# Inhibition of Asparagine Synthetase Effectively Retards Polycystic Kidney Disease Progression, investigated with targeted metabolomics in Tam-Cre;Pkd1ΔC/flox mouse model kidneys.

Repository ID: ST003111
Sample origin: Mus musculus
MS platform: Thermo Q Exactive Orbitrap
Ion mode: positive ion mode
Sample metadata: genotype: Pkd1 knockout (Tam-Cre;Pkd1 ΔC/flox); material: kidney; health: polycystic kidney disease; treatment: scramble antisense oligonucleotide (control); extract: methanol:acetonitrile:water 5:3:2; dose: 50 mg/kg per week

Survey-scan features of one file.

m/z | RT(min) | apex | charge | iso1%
96.056 | 3.03 | 2.0e5 | - | -
138.066 | 3.03 | 1.6e5 | - | -
152.118 | 3.03 | 1.5e5 | - | -
120.056 | 3.03 | 1.2e5 | - | -
545.403 | 3.03 | 9.2e4 | - | -
164.101 | 3.03 | 8.7e4 | - | -
134.071 | 3.03 | 8.2e4 | - | -
204.124 | 3.03 | 8.0e4 | - | -
188.093 | 3.03 | 7.5e4 | - | -
116.071 | 3.03 | 6.0e4 | - | -
541.450 | 3.03 | 1.1e5 | - | -
480.308 | 3.03 | 7.4e4 | - | -
627.102 | 3.04 | 7.1e4 | 3 | 117
629.088 | 3.04 | 5.9e4 | - | -
179.093 | 3.05 | 6.3e5 | - | -
125.090 | 3.05 | 3.3e5 | - | -
96.068 | 3.05 | 2.6e5 | - | -
100.063 | 3.05 | 2.3e5 | - | -
160.074 | 3.05 | 1.8e5 | - | -
497.424 | 3.05 | 7.3e4 | - | -
612.427 | 3.05 | 8.4e4 | 3 | 86
165.077 | 3.05 | 7.8e4 | - | -
614.078 | 3.05 | 6.0e4 | 3 | 105
111.020 | 3.06 | 5.6e5 | - | -
226.180 | 3.06 | 1.1e5 | - | -
354.337 | 3.06 | 6.7e4 | - | -
356.262 | 3.06 | 4.5e5 | 1 | 21
597.751 | 3.06 | 1.2e5 | 3 | 75
599.403 | 3.06 | 6.3e4 | 3 | 125
583.076 | 3.07 | 9.3e4 | 3 | 104
584.728 | 3.07 | 9.6e4 | 3 | 87
70.065 | 3.08 | 2.6e5 | - | -
568.735 | 3.08 | 9.4e4 | - | -
429.373 | 3.08 | 8.7e4 | - | -
570.052 | 3.09 | 8.4e4 | 3 | 108
369.297 | 3.09 | 2.9e5 | 1 | 24
364.342 | 3.09 | 2.1e5 | - | -
347.316 | 3.09 | 1.3e5 | - | -
568.400 | 3.09 | 9.4e4 | - | -
553.725 | 3.09 | 8.5e4 | 3 | 98
621.098 | 3.09 | 6.9e4 | 3 | 95
555.377 | 3.09 | 5.9e4 | - | -
726.561 | 3.10 | 6.1e4 | - | -
804.552 | 3.10 | 1.5e6 | 1 | 49
828.552 | 3.10 | 1.3e6 | 1 | 51
87.092 | 3.10 | 1.3e6 | - | -
128.118 | 3.10 | 1.2e6 | - | -
112.087 | 3.10 | 5.3e5 | - | -
125.107 | 3.10 | 1.3e5 | - | -
754.536 | 3.10 | 1.2e5 | - | -
590.322 | 3.10 | 1.1e5 | 1 | 40
114.103 | 3.10 | 9.5e4 | - | -
181.145 | 3.10 | 8.2e4 | - | -
802.536 | 3.10 | 8.2e4 | - | -
854.568 | 3.10 | 8.0e4 | 1 | 57
89.395 | 3.10 | 7.1e4 | - | -
756.552 | 3.11 | 3.3e5 | 1 | 46
108.068 | 3.11 | 1.9e5 | - | -
608.075 | 3.11 | 9.4e4 | 3 | 100
555.711 | 3.11 | 6.3e4 | - | -
568.340 | 3.11 | 3.9e5 | 1 | 32
838.573 | 3.11 | 9.2e4 | 1 | 43
820.526 | 3.11 | 8.4e4 | - | -
788.557 | 3.11 | 7.5e4 | 1 | 65
228.196 | 3.11 | 1.2e5 | - | -
799.558 | 3.11 | 9.0e4 | 2 | 79
591.748 | 3.11 | 8.1e4 | 3 | 84
244.191 | 3.11 | 7.1e4 | - | -
123.079 | 3.12 | 1.0e6 | - | -
121.064 | 3.12 | 1.7e5 | - | -
226.180 | 3.12 | 8.2e4 | - | -
539.050 | 3.12 | 8.0e4 | 3 | 87
540.701 | 3.12 | 7.8e4 | 3 | 107
777.543 | 3.12 | 7.3e4 | 2 | 139
807.069 | 3.12 | 6.7e4 | - | -
578.724 | 3.13 | 6.5e4 | - | -
524.373 | 3.13 | 6.2e4 | 3 | 88
526.026 | 3.13 | 6.7e4 | 3 | 104
522.436 | 3.14 | 1.7e5 | 1 | 32
577.072 | 3.14 | 8.0e4 | 3 | 112
140.082 | 3.14 | 1.3e6 | - | -
758.009 | 3.14 | 6.0e4 | 2 | 71
755.531 | 3.15 | 1.4e5 | 2 | 83
564.049 | 3.15 | 9.4e4 | 3 | 64
562.397 | 3.15 | 7.5e4 | 3 | 123
735.996 | 3.15 | 9.4e4 | 2 | 96
812.564 | 3.15 | 6.9e4 | 2 | 101
547.721 | 3.15 | 6.6e4 | - | -
733.518 | 3.16 | 2.0e5 | 2 | 65
548.056 | 3.16 | 1.1e5 | 3 | 50
642.192 | 3.16 | 9.3e4 | 1 | 32
549.373 | 3.16 | 6.4e4 | 3 | 100
711.505 | 3.17 | 1.5e5 | 2 | 77
100.063 | 3.18 | 2.9e5 | - | -
713.983 | 3.18 | 9.3e4 | 2 | 90
534.698 | 3.18 | 8.1e4 | 3 | 90
110.522 | 3.18 | 1.5e5 | - | -
769.041 | 3.19 | 8.5e4 | - | -
689.492 | 3.20 | 1.6e5 | 2 | 65
471.366 | 3.20 | 9.9e4 | - | -
